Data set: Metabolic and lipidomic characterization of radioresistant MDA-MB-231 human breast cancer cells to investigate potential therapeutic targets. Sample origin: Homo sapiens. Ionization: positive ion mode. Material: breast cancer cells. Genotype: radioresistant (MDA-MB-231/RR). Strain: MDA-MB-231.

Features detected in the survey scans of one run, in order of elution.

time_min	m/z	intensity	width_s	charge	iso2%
1.03	812.4	2.3e4	3	-	-
1.03	613.3	2.3e4	1	-	-
1.03	832.4	2.2e4	3	-	-
1.03	644.9	2.1e4	2	-	-
1.03	1009.9	3.6e4	3	-	-
1.03	591.2	3.4e4	4	-	-
1.03	608.2	3.3e4	2	-	-
1.03	703.5	2.9e4	10	-	-
1.03	821.2	2.9e4	2	-	-
1.03	790.2	2.8e4	1	-	-
1.04	896.0	3.5e4	7	-	-
1.04	816.9	3.9e4	5	-	-
1.04	790.1	3.8e4	1	-	-
1.04	563.5	3.6e4	2	-	-
1.04	816.3	3.4e4	4	-	-
1.04	585.2	3.0e4	4	-	-
1.04	776.5	2.6e4	8	-	-
1.04	814.2	2.2e4	2	-	-
1.04	617.0	2.0e4	9	-	-
1.04	657.1	2.0e4	5	-	-
1.04	815.1	2.8e4	2	-	-
1.04	986.3	2.5e4	8	1	-
1.04	823.9	2.2e4	2	-	-
1.04	782.6	3.2e4	5	-	-
1.04	593.6	3.1e4	4	-	-
1.04	576.2	3.0e4	11	-	-
1.04	797.4	2.3e4	5	-	-
1.04	686.1	2.4e4	1	-	-
1.04	838.1	2.0e4	1	1	-
1.05	1009.6	3.6e4	1	-	-
1.05	532.3	3.3e4	4	-	-
1.05	793.1	2.3e4	4	1	-
1.05	625.6	2.1e4	1	-	-
1.05	758.9	4.4e4	10	-	-
1.05	600.7	2.2e4	13	-	-
1.05	480.8	2.2e4	2	-	-
1.05	656.6	2.2e4	1	-	-
1.05	813.5	2.0e4	5	-	-
1.05	784.5	3.7e4	6	-	-
1.05	768.4	3.2e4	5	-	-
1.05	627.2	3.1e4	6	-	-
1.05	775.5	2.6e4	2	-	-
1.05	746.9	2.2e4	2	1	-
1.05	828.6	2.1e4	6	-	-
1.05	585.0	2.9e4	7	-	-
1.05	1036.1	2.8e4	3	-	-
1.05	799.3	2.7e4	3	-	-
1.05	809.3	2.4e4	2	-	-
1.05	833.9	2.4e4	6	-	-
1.05	643.0	2.3e4	4	-	-
1.05	594.4	3.4e4	2	-	-
1.05	504.6	2.9e4	6	-	-
1.05	596.1	2.8e4	4	-	-
1.05	718.5	2.7e4	9	-	-
1.05	641.5	2.5e4	4	-	-
1.05	796.1	2.4e4	6	-	-
1.05	628.6	2.2e4	10	-	-
1.05	825.0	2.1e4	9	-	-
1.05	1039.3	2.1e4	5	-	-
1.05	575.5	2.1e4	2	-	-
1.06	823.0	2.9e4	5	-	-
1.06	796.8	2.6e4	9	-	-
1.06	485.0	2.3e4	11	-	-
1.06	704.5	2.3e4	3	-	-
1.06	831.2	2.1e4	5	-	-
1.06	748.6	2.8e4	2	-	-
1.06	810.5	2.7e4	3	-	-
1.06	1034.4	2.6e4	2	1	-
1.06	1044.0	2.4e4	3	1	-
1.06	894.8	2.2e4	4	-	-
1.06	827.2	2.2e4	1	-	-
1.06	985.4	3.8e4	5	-	-
1.06	703.5	2.8e4	5	-	-
1.06	719.9	2.8e4	3	-	-
1.06	719.1	2.2e4	7	-	-
1.06	747.5	3.1e4	6	-	-
1.06	843.1	2.1e4	5	-	-
1.06	894.8	2.1e4	5	-	-
1.06	775.0	3.4e4	6	-	-
1.06	811.6	2.7e4	3	-	-
1.06	735.6	2.4e4	1	-	-
1.06	984.6	2.3e4	1	-	-
1.06	590.6	2.2e4	6	-	-
1.07	591.4	3.3e4	3	-	-
1.07	832.6	2.9e4	6	-	-
1.07	783.3	2.2e4	5	-	-
1.07	565.0	2.0e4	4	-	-
1.07	805.0	4.4e4	8	-	-
1.07	608.6	4.2e4	3	-	-
1.07	733.5	3.1e4	1	-	-
1.07	758.1	2.9e4	3	-	-
1.07	784.3	2.8e4	2	-	-
1.07	777.0	2.6e4	15	1	-
1.07	822.1	2.4e4	10	-	-
1.07	766.0	2.1e4	2	-	-
1.07	746.4	2.8e4	5	-	-
1.07	607.6	2.6e4	4	-	-
1.07	814.9	2.6e4	2	-	-
1.07	825.0	2.4e4	5	-	-
1.07	760.0	4.2e4	1	-	-
1.07	508.6	3.2e4	4	-	-
1.07	1036.8	2.7e4	4	-	-
1.07	703.2	2.3e4	2	-	-
1.07	606.5	2.1e4	3	-	-
1.07	815.2	3.7e4	8	-	-
1.07	895.7	3.5e4	12	-	-
1.07	766.3	2.5e4	9	-	-
1.07	812.7	2.3e4	4	-	-
1.07	830.4	2.3e4	5	-	-
1.07	676.9	2.0e4	1	-	-
1.07	522.4	2.0e4	6	-	-
1.08	595.5	3.5e4	6	-	-
1.08	835.0	2.8e4	4	-	-
1.08	592.2	2.7e4	4	-	-
1.08	624.7	2.5e4	1	-	-
1.08	522.5	2.3e4	9	-	-
1.08	793.3	2.3e4	6	1	-
1.08	580.3	2.1e4	2	-	-
1.08	825.5	2.0e4	5	-	-
1.08	798.2	3.4e4	3	-	-
1.08	826.1	2.8e4	16	-	-
1.08	1169.2	2.5e4	10	-	-
1.08	806.3	2.1e4	7	-	-
1.08	784.8	4.1e4	17	-	-
1.08	804.9	3.8e4	6	-	-
1.08	774.7	3.0e4	6	-	-
1.08	608.1	2.8e4	3	-	-
1.08	1019.1	2.2e4	5	-	-
1.08	813.4	2.2e4	8	-	-
1.08	769.4	2.1e4	5	1	-
1.08	1014.4	3.4e4	5	-	-
1.08	615.0	3.3e4	5	-	-
1.08	693.2	2.5e4	5	-	-
1.08	533.1	2.1e4	3	-	-
1.08	1014.7	2.0e4	1	-	-
1.08	608.7	4.4e4	7	-	-
1.08	592.8	4.3e4	7	-	-
1.08	759.1	3.6e4	6	-	-
1.08	799.6	2.8e4	6	-	-
1.08	796.5	2.5e4	8	-	-
1.08	984.3	2.1e4	1	-	-
1.08	848.9	2.0e4	1	-	-
1.09	768.6	2.8e4	5	-	-
1.09	808.5	2.7e4	6	-	-
1.09	895.8	2.6e4	3	-	-
1.09	1168.3	2.4e4	8	-	-
1.09	671.0	2.2e4	8	-	-
1.09	686.0	2.2e4	5	-	-
1.09	762.6	3.8e4	3	-	-
1.09	721.4	3.0e4	5	-	-
1.09	832.4	2.7e4	3	-	-
1.09	579.9	2.6e4	2	-	-
1.09	814.3	2.5e4	2	-	-
1.09	1015.5	2.3e4	4	-	-
1.09	734.4	3.7e4	2	-	-
1.09	762.0	3.6e4	3	-	-
1.09	774.9	3.2e4	14	-	-
1.09	796.3	2.6e4	1	-	-
1.09	772.8	2.5e4	16	-	-
1.09	616.8	2.4e4	1	-	-
1.09	562.6	2.2e4	5	-	-
1.09	597.0	2.2e4	8	-	-
1.09	564.6	2.0e4	3	-	-
1.09	895.4	2.9e4	5	-	-
1.09	812.3	2.1e4	7	-	-
1.10	816.7	3.5e4	6	-	-
1.10	798.5	2.7e4	9	1	-
1.10	835.6	2.5e4	5	-	-
1.10	805.7	2.2e4	3	-	-
1.10	623.2	2.8e4	15	-	-
1.10	809.0	2.5e4	6	-	-
1.10	836.1	2.2e4	1	-	-
1.10	1057.9	2.1e4	1	-	-
1.10	612.9	3.3e4	2	1	-
1.10	704.5	3.1e4	2	1	-
1.10	809.7	2.5e4	9	-	-
1.10	703.6	2.3e4	1	-	-
1.10	1082.2	2.1e4	1	-	-
1.10	896.7	2.8e4	6	-	-
1.10	812.9	2.7e4	3	-	-
1.10	808.6	2.4e4	1	-	-
1.10	624.3	2.2e4	8	-	-
1.10	1168.3	2.1e4	7	-	-
1.11	762.4	3.5e4	4	-	-
1.11	1043.1	2.6e4	1	1	-
1.11	627.3	2.5e4	7	-	-
1.11	773.4	2.4e4	5	-	-
1.11	973.4	2.1e4	1	-	-
1.11	623.4	2.6e4	15	-	-
1.11	480.6	2.4e4	10	-	-
1.11	644.5	2.4e4	2	-	-
1.11	744.5	2.3e4	7	-	-
1.11	693.4	2.1e4	1	-	-
1.11	985.3	3.0e4	5	-	-
1.11	821.0	2.3e4	2	-	-
1.11	704.4	2.3e4	6	-	-
1.11	1009.3	4.3e4	6	-	-
1.11	508.7	3.4e4	4	-	-
1.11	791.1	2.3e4	6	-	-
1.11	706.6	2.1e4	7	-	-
